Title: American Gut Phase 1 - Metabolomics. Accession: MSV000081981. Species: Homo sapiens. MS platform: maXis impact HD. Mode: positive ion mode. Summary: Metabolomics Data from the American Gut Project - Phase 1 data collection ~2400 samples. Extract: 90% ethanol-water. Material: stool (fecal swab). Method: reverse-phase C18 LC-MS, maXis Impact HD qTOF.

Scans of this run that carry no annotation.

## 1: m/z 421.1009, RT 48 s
(321.0514,739)
(305.0327,396)
(304.0356,242)
(303.0387,727)
(290.0591,331)
(289.0568,1000)
(207.0193,647)
(189.0085,810)
(170.9966,672)
(152.9880,310)

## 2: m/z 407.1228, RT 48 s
(307.0691,277)
(291.0780,129)
(290.0638,240)
(289.0599,1000)
(272.9649,145)
(233.1760,117)
(189.0074,440)
(172.0069,117)
(170.9974,148)
(159.0271,138)

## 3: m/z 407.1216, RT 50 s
(405.1614,164)
(291.0655,285)
(289.0592,1000)
(275.0792,159)
(216.0580,140)
(207.0174,293)
(189.0081,556)
(170.9984,408)
(157.0148,192)
(152.9860,293)

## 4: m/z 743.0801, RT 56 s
(645.0107,135)
(644.0082,1000)
(622.0525,121)
(584.0939,141)
(561.0772,121)
(262.0909,85)
(257.9419,144)
(256.0470,94)
(159.0567,94)
(122.0556,112)

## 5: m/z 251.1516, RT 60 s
(251.1491,1000)
(243.1227,80)
(241.7767,83)
(232.1190,87)
(223.1070,83)
(203.1160,76)
(178.1437,113)
(137.0470,460)
(110.0693,269)
(86.0935,76)

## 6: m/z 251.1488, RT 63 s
(251.1505,1000)
(234.1239,66)
(178.1337,168)
(168.9828,60)
(166.0609,108)
(137.0453,491)
(136.0768,62)
(122.0643,54)
(110.0705,74)
(86.0973,86)

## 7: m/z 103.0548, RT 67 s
(103.0539,1000)
(95.0497,53)
(77.0400,86)

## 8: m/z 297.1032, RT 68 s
(297.1020,1000)
(280.1221,104)
(262.1107,116)
(258.0981,70)
(199.1057,242)
(174.0915,92)
(166.0872,72)
(163.0910,66)
(140.0681,64)
(122.0721,689)

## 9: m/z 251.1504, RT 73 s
(251.1521,1000)
(234.1198,27)
(233.1348,27)
(178.1319,86)
(166.0616,119)
(163.0797,35)
(138.0686,30)
(137.0490,29)
(122.0715,43)
(110.0721,242)

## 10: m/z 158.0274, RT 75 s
(158.0271,1000)
(139.0368,68)
(135.9423,84)
(133.9782,46)
(125.0046,91)
(116.9762,123)
(113.0292,81)
(106.9909,92)
(97.0292,227)
(83.0545,45)

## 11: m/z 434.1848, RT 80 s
(434.1897,1000)
(416.1791,115)
(375.1823,95)
(314.7089,70)
(306.1346,113)
(299.7994,74)
(273.0454,72)
(201.0639,61)
(179.0013,68)
(156.0790,61)

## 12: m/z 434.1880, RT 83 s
(434.1878,1000)
(409.8000,54)
(392.1690,88)
(391.0771,46)
(366.0929,62)
(339.2271,47)
(311.0624,59)
(300.0894,53)
(194.9488,49)
(136.0090,49)
